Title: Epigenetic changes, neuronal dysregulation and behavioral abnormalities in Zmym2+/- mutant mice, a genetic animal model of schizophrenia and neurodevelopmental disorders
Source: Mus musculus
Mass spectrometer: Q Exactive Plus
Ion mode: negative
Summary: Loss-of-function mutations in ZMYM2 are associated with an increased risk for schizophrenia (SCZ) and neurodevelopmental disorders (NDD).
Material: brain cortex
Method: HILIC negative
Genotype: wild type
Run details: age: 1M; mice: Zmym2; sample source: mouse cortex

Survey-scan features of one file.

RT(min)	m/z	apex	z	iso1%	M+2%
1.85	101.024	1.1e6	-	-	-
1.86	82.030	1.1e6	-	-	-
1.86	480.310	3.9e5	-	-	-
1.86	85.029	3.8e5	-	-	-
1.86	89.024	1.4e6	-	-	-
1.86	555.351	8.6e5	1	21	-
1.86	200.047	1.2e5	-	-	-
1.88	94.981	5.1e5	-	-	-
1.88	73.030	3.6e5	-	-	-
1.88	116.929	1.3e5	-	-	-
1.88	76.970	1.5e6	-	-	-
1.88	101.024	1.3e6	-	-	-
1.88	71.014	1.0e6	-	-	-
1.88	97.988	9.2e5	-	-	-
1.88	90.986	6.1e5	-	-	-
1.90	76.970	1.5e6	-	-	-
1.90	95.997	3.3e5	-	-	-
1.91	97.988	9.1e5	-	-	-
1.92	71.014	1.1e6	-	-	-
1.92	75.009	1.7e5	-	-	-
1.92	155.010	1.0e6	-	-	-
1.92	85.030	5.7e5	-	-	-
1.92	73.030	3.9e5	-	-	-
1.94	108.996	1.0e6	-	-	-
1.94	95.997	2.9e5	-	-	-
1.94	123.012	2.8e5	-	-	-
1.94	90.986	6.4e5	-	-	-
1.94	134.000	2.5e5	-	-	-
1.94	99.006	1.7e5	-	-	-
1.95	85.030	6.1e5	-	-	-
1.96	108.996	1.1e6	-	-	-
1.97	85.030	6.3e5	-	-	-
1.98	108.996	1.1e6	-	-	-
1.98	90.986	6.5e5	-	-	-
1.98	95.997	3.2e5	-	-	-
1.98	123.056	2.5e5	-	-	-
1.98	148.991	1.3e5	-	-	-
1.99	119.947	1.4e5	-	-	-
1.99	116.973	1.3e5	-	-	-
1.99	97.988	9.1e5	-	-	-
1.99	123.056	2.3e5	-	-	-
2.00	108.996	9.6e5	-	-	-
2.00	71.014	1.1e6	-	-	-
2.00	94.981	7.0e5	-	-	-
2.00	85.030	6.3e5	-	-	-
2.02	97.988	8.7e5	-	-	-
2.02	143.992	1.3e5	-	-	-
2.02	123.056	2.4e5	1	12	-
2.03	276.943	1.3e5	-	-	-
2.03	146.966	8.1e5	-	-	-
2.03	83.014	1.7e5	-	-	-
2.04	73.030	4.2e5	-	-	-
2.04	95.997	3.2e5	-	-	-
2.05	123.057	2.4e5	-	-	-
2.05	123.012	2.7e5	-	-	-
2.05	125.047	2.2e5	-	-	-
2.06	257.090	1.5e5	-	-	-
2.06	115.040	1.3e5	-	-	-
2.06	253.093	2.3e5	-	-	-
2.07	97.988	9.5e5	-	-	-
2.07	163.061	6.2e5	1	8	-
2.07	123.056	2.3e5	-	-	-
2.07	136.937	1.3e5	-	-	-
2.08	305.082	2.9e5	1	21	-
2.08	75.009	1.6e5	-	-	-
2.09	173.958	5.5e5	-	-	-
2.09	85.030	5.3e5	-	-	-
2.09	73.030	4.4e5	-	-	-
2.09	95.997	3.8e5	-	-	-
2.10	119.017	4.9e5	-	-	-
2.10	97.029	1.4e5	-	-	-
2.11	71.014	1.2e6	-	-	-
2.11	108.996	9.4e5	-	-	-
2.11	160.912	6.5e5	-	-	-
2.11	85.030	5.1e5	-	-	-
2.11	245.044	2.5e5	-	-	-
2.11	131.035	2.5e5	-	-	-
2.11	123.012	2.2e5	-	-	-
2.11	151.040	5.2e5	-	-	-
2.11	149.995	1.5e5	-	-	-
2.12	141.017	1.3e6	-	-	-
2.12	94.981	7.1e5	-	-	-
2.12	73.030	4.6e5	-	-	-
2.12	209.067	3.5e5	-	-	-
2.12	217.049	1.5e5	-	-	-
2.13	272.062	1.6e5	-	-	-
2.14	136.937	1.3e5	-	-	-
2.15	109.041	6.1e5	-	-	-
2.16	76.970	1.4e6	-	-	-
2.16	95.997	3.3e5	-	-	-
2.16	100.934	2.6e5	-	-	-
2.16	108.996	8.2e5	-	-	-
2.16	119.035	6.9e5	-	-	-
2.16	131.035	3.3e5	-	-	-
2.16	123.057	2.4e5	-	-	-
2.16	226.063	1.9e5	-	-	-
2.16	118.981	1.4e5	-	-	-
2.17	141.017	1.4e6	-	-	-
2.17	73.030	3.5e5	-	-	-
2.17	122.976	1.7e5	-	-	-
2.17	217.030	1.6e5	-	-	-
2.17	109.041	7.9e5	-	-	-
2.18	95.997	3.4e5	-	-	-
2.18	85.030	6.3e5	-	-	-
2.18	131.035	3.9e5	1	8	-
2.18	243.082	3.5e5	1	13	-
2.18	346.064	1.7e5	-	-	-
2.19	71.014	1.2e6	-	-	-
2.20	110.036	2.4e5	-	-	-
2.20	97.988	1.0e6	1	4	-
2.20	152.047	2.5e5	1	10	-
2.20	161.046	2.0e5	-	-	-
2.20	73.030	3.6e5	-	-	-
2.20	134.000	2.7e5	-	-	-
2.21	95.997	3.2e5	-	-	-
2.21	113.024	1.2e6	-	-	-
2.21	157.037	7.1e5	1	5	-
2.21	114.031	2.3e5	-	-	-
2.22	143.035	3.0e5	-	-	-
2.22	75.009	1.4e5	-	-	-
2.23	97.004	2.3e5	-	-	-
2.23	215.033	4.0e5	1	10	-
2.24	73.030	3.5e5	-	-	-
2.24	122.976	2.0e5	-	-	-
2.24	221.067	1.4e5	-	-	-
2.24	95.014	1.3e5	-	-	-
2.24	239.078	7.0e5	-	-	-
2.24	179.056	5.3e5	-	-	-
2.24	277.051	2.6e5	1	31	-
2.24	81.046	1.2e5	-	-	-
2.25	141.017	1.4e6	-	-	-
2.26	71.014	1.0e6	-	-	-
2.26	122.976	1.6e5	-	-	-
2.26	97.988	1.0e6	-	-	-
2.26	149.046	7.9e5	-	-	-
2.26	275.054	6.4e5	1	10	-
2.26	95.997	3.6e5	-	-	-
2.26	127.015	1.3e5	-	-	-
2.27	302.073	9.7e5	-	-	-
2.27	71.014	9.0e5	-	-	-
2.27	135.044	2.2e5	-	-	-
2.28	76.970	1.2e6	-	-	-
2.28	126.003	1.2e5	-	-	-
2.28	95.997	3.6e5	1	5	-
2.29	94.981	7.1e5	-	-	-
2.29	292.892	2.3e5	-	-	-
2.29	123.056	2.2e5	-	-	-
2.30	111.020	1.2e5	-	-	-
2.30	158.912	7.6e5	-	-	-
2.30	122.976	1.8e5	-	-	-
2.30	136.937	1.4e5	-	-	-
2.31	134.000	2.7e5	1	9	-
2.31	75.009	1.2e5	-	-	-
2.31	254.961	1.8e5	-	-	-
2.32	76.970	1.4e6	-	-	-
2.32	90.986	4.0e5	-	-	-
2.34	89.024	1.2e6	-	-	-
2.34	108.996	6.0e5	-	-	-
2.35	95.997	3.5e5	-	-	-
2.35	75.009	1.2e5	-	-	-
2.36	97.988	1.0e6	-	-	-
2.36	158.912	8.0e5	-	-	-
2.36	170.960	2.3e5	-	-	-
2.37	153.031	7.9e5	-	-	-
2.37	95.997	3.6e5	-	-	-
2.37	134.000	2.9e5	-	-	-
2.37	149.995	1.6e5	-	-	-
2.37	108.996	8.2e5	-	-	-
2.38	126.003	1.3e5	-	-	-
2.38	175.035	1.2e5	-	-	-
2.39	155.010	1.3e6	-	-	-
2.39	160.912	7.1e5	-	-	-
2.39	130.087	1.9e5	-	-	-
2.40	94.981	7.5e5	-	-	-
2.41	121.030	3.3e5	-	-	-
2.41	123.056	2.5e5	-	-	-
2.41	136.937	1.5e5	-	-	-
2.41	177.047	1.5e5	-	-	-
2.42	130.087	2.5e5	-	-	-
2.42	95.997	3.5e5	-	-	-
2.43	108.996	7.7e5	-	-	-
2.43	121.030	5.6e5	-	-	-
2.43	73.030	3.0e5	1	5	-
2.44	97.988	1.0e6	-	-	-
2.44	305.082	2.4e5	-	-	-
2.45	208.069	2.3e5	-	-	-
2.45	299.063	1.7e5	1	13	-
2.46	73.030	2.9e5	-	-	-
2.47	285.047	6.8e5	-	-	-
2.48	97.988	9.5e5	-	-	-
2.48	129.019	1.7e5	-	-	-
2.48	174.059	1.6e5	-	-	-
2.48	208.073	3.6e5	-	-	-
2.48	748.532	2.3e5	-	-	-
2.48	293.176	6.3e5	1	18	-
2.48	236.106	2.8e5	1	20	-
2.48	221.155	2.5e5	1	16	-
2.48	738.511	1.7e5	-	-	-
2.48	175.035	1.2e5	-	-	-
2.49	119.017	6.6e5	-	-	-
2.50	746.516	6.8e5	1	52	-
2.50	749.536	1.2e5	-	-	-
2.50	90.986	3.9e5	-	-	-
2.50	722.516	2.9e5	-	-	-
2.50	267.036	1.7e5	-	-	-
2.50	202.054	1.3e5	-	-	-
2.51	742.542	1.3e5	-	-	-
2.51	193.054	5.2e5	-	-	-
2.52	169.963	3.3e5	-	-	-
2.52	728.563	1.5e5	1	45	-
2.52	716.527	1.5e5	1	51	13
2.52	726.548	2.0e5	-	-	-
2.52	123.056	1.9e5	-	-	-
2.52	723.519	1.4e5	-	-	-
2.53	341.110	3.3e5	-	-	-
2.53	131.091	2.7e5	-	-	-
2.54	700.532	3.0e5	1	43	-
2.55	136.937	1.5e5	-	-	-
2.56	156.944	6.5e5	-	-	-
2.56	187.973	4.8e5	-	-	-
2.56	95.997	3.4e5	-	-	-
2.56	123.056	1.9e5	-	-	-
2.56	76.970	1.5e6	-	-	-
2.56	232.925	1.3e6	-	-	-
2.56	155.947	1.0e6	1	13	5
2.56	97.988	9.4e5	-	-	-
2.56	131.091	6.4e5	-	-	-
2.56	122.976	2.0e5	-	-	-
2.56	136.937	1.8e5	-	-	-
2.56	234.922	1.5e5	-	-	-
2.57	254.961	1.8e5	-	-	-
2.57	146.966	9.0e5	-	-	-
2.57	253.021	4.1e5	-	-	-
2.57	75.009	1.2e5	-	-	-
2.58	94.981	7.9e5	-	-	-
2.58	292.892	4.1e5	-	-	-
2.58	90.986	3.8e5	-	-	-
2.58	188.971	3.7e5	-	-	-
2.58	73.030	3.0e5	-	-	-
2.58	233.924	1.9e5	-	-	-
2.58	126.003	1.3e5	-	-	-
2.58	76.970	1.5e6	-	-	-
2.58	97.988	8.8e5	-	-	-
2.58	404.105	2.7e5	-	-	-
2.58	123.012	1.4e5	-	-	-
2.59	246.941	3.4e5	-	-	-
2.59	276.943	1.4e5	-	-	-
2.59	130.062	2.2e5	-	-	-
2.59	173.958	9.0e5	-	-	-
2.60	97.988	8.9e5	-	-	-
2.60	94.981	7.2e5	-	-	-
2.61	125.024	5.1e5	1	6	-
2.61	122.976	2.4e5	-	-	-
2.61	75.009	1.2e5	-	-	-
2.62	88.040	1.1e6	-	-	-
2.62	136.937	1.8e5	-	-	-
2.62	97.029	1.4e5	-	-	-
2.62	87.009	1.5e6	-	-	-
2.62	94.981	7.1e5	-	-	-
2.62	101.024	3.8e5	-	-	-
2.62	131.084	2.0e5	-	-	-
2.63	261.060	1.3e5	-	-	-
2.64	99.009	5.6e5	-	-	-
2.64	73.030	3.7e5	-	-	-
2.64	97.029	2.3e5	-	-	-
2.65	94.981	5.5e5	-	-	-
2.65	95.997	3.2e5	-	-	-
2.65	129.020	2.5e5	-	-	-
2.66	179.045	4.1e5	-	-	-
2.67	99.009	1.2e6	-	-	-
2.67	101.024	8.0e5	-	-	-
2.67	212.066	5.5e5	-	-	-
2.67	97.029	4.5e5	-	-	-
2.67	445.132	1.8e5	-	-	-
2.68	179.048	1.2e6	-	-	-
2.68	212.091	6.2e5	1	12	-
2.68	217.030	5.5e5	-	-	-
2.68	71.014	5.3e5	-	-	-
2.68	165.034	3.9e5	-	-	-
2.68	152.044	2.9e5	-	-	-
2.68	131.085	2.8e5	-	-	-
2.68	377.086	2.2e5	-	-	-
2.68	216.036	1.4e5	-	-	-
2.68	118.023	1.3e5	-	-	-
2.69	310.151	1.4e6	1	15	-
2.69	131.035	1.8e5	-	-	-
2.69	289.073	1.2e5	-	-	-
2.69	166.029	3.7e5	-	-	-
2.69	283.139	3.3e5	-	-	-
2.69	179.081	2.7e5	-	-	-
2.69	128.072	2.2e5	-	-	-
2.69	142.023	1.6e5	-	-	-
2.69	95.997	3.0e5	-	-	-
2.69	390.255	1.3e5	-	-	-
2.70	97.030	7.0e5	-	-	-
2.70	161.038	1.5e5	-	-	-
2.70	215.033	1.5e6	-	-	-
2.70	221.013	1.2e6	1	6	-
2.70	83.014	4.2e5	-	-	-
2.70	95.014	2.0e5	-	-	-
2.71	359.120	9.4e5	-	-	-
2.71	472.179	5.2e5	1	26	-
2.71	179.071	2.3e5	-	-	-
2.71	221.067	1.6e5	-	-	-
2.71	179.031	2.3e5	-	-	-
2.71	123.057	1.9e5	-	-	-
2.71	178.044	1.3e5	-	-	-
2.71	201.125	1.2e5	-	-	-
2.72	227.202	1.3e5	-	-	-
2.72	225.062	3.0e5	-	-	-
2.73	433.297	3.4e5	-	-	-
2.73	122.976	3.1e5	-	-	-
2.73	382.136	3.0e5	-	-	-
2.73	589.217	1.8e5	-	-	-
2.73	81.035	1.5e5	-	-	-
2.73	89.024	1.1e6	-	-	-
2.73	436.166	6.4e5	-	-	-
2.73	366.110	5.6e5	-	-	-
2.73	360.124	1.7e5	-	-	-
2.73	147.030	1.6e5	-	-	-
2.73	107.014	1.3e5	-	-	-
2.73	397.227	1.3e5	-	-	-
2.73	177.041	1.5e6	-	-	-
2.73	101.024	1.3e6	-	-	-
2.73	129.019	6.7e5	-	-	-
2.73	71.014	5.9e5	-	-	-
2.73	179.292	2.7e5	-	-	-
2.73	111.009	1.9e5	-	-	-
2.74	85.030	1.1e6	-	-	-
2.74	178.824	1.0e6	-	-	-
2.74	179.287	7.2e5	-	-	-
2.74	113.025	7.0e5	-	-	-
2.74	241.082	2.5e5	-	-	-
2.74	143.035	4.6e5	-	-	-
2.74	95.014	1.9e5	-	-	-
2.75	73.029	5.3e5	-	-	-
2.75	341.110	2.0e5	-	-	-
2.75	353.201	1.4e5	-	-	-
2.75	178.475	1.2e5	-	-	-
2.76	112.052	1.5e6	-	-	-
2.76	116.035	3.2e5	-	-	-
2.76	126.028	2.8e5	-	-	-
2.76	160.033	1.5e5	-	-	-
2.76	79.019	1.4e5	-	-	-
2.76	241.092	8.6e5	-	-	-
2.76	459.295	2.3e5	1	36	-
2.76	98.025	2.1e5	-	-	-
2.76	118.023	2.1e5	-	-	-
2.76	170.044	1.7e5	-	-	-
2.76	284.111	1.3e5	-	-	-
2.77	179.066	1.0e6	-	-	-
2.77	179.069	5.2e5	-	-	-
2.77	105.019	2.5e5	-	-	-
2.77	179.083	2.2e5	-	-	-
2.78	97.988	9.3e5	-	-	-
2.78	240.081	1.1e6	-	-	-
2.78	75.009	2.8e5	-	-	-
2.78	309.175	2.0e5	-	-	-
2.79	310.126	5.1e5	-	-	-
2.79	528.310	1.3e6	1	37	-
2.79	747.521	4.1e5	1	55	22
2.79	430.149	1.3e5	-	-	-
2.80	83.014	3.2e5	-	-	-
2.81	131.066	1.1e6	1	12	-
2.81	464.316	4.0e5	1	32	-
2.81	131.059	3.1e5	-	-	-
2.81	502.295	1.3e5	-	-	-
2.81	75.009	2.3e5	-	-	-
2.82	97.988	1.0e6	-	-	-
2.82	462.300	8.3e5	-	-	-
2.82	126.003	1.5e5	-	-	-
2.83	89.037	2.7e5	-	-	-
2.83	279.164	1.7e5	-	-	-
2.83	436.284	6.2e5	-	-	-
2.83	476.279	2.3e5	1	28	-
2.83	365.236	1.2e5	-	-	-
2.84	390.269	2.2e5	-	-	-
2.84	463.303	2.2e5	-	-	-
2.84	129.019	3.0e5	-	-	-
2.84	76.970	6.8e5	-	-	-
2.85	437.287	1.4e5	-	-	-
2.85	131.066	8.9e5	-	-	-
2.85	434.238	1.2e5	-	-	-
2.86	410.238	5.7e5	-	-	-
2.86	453.282	5.2e5	-	-	-
2.87	388.253	3.1e5	-	-	-
2.87	76.970	8.1e5	-	-	-
2.87	362.238	6.0e5	-	-	-
2.87	95.997	4.2e5	-	-	-
2.87	261.132	3.6e5	-	-	-
2.87	392.202	3.4e5	-	-	-
2.87	450.263	1.7e5	1	36	-
2.87	411.241	1.2e5	-	-	-
2.87	364.232	7.7e5	-	-	-
2.87	97.028	2.8e5	-	-	-
2.87	416.270	1.2e5	-	-	-
2.88	299.088	4.7e5	-	-	-
2.88	283.030	2.5e5	-	-	-
2.88	149.995	2.2e5	-	-	-
2.88	363.241	1.4e5	-	-	-
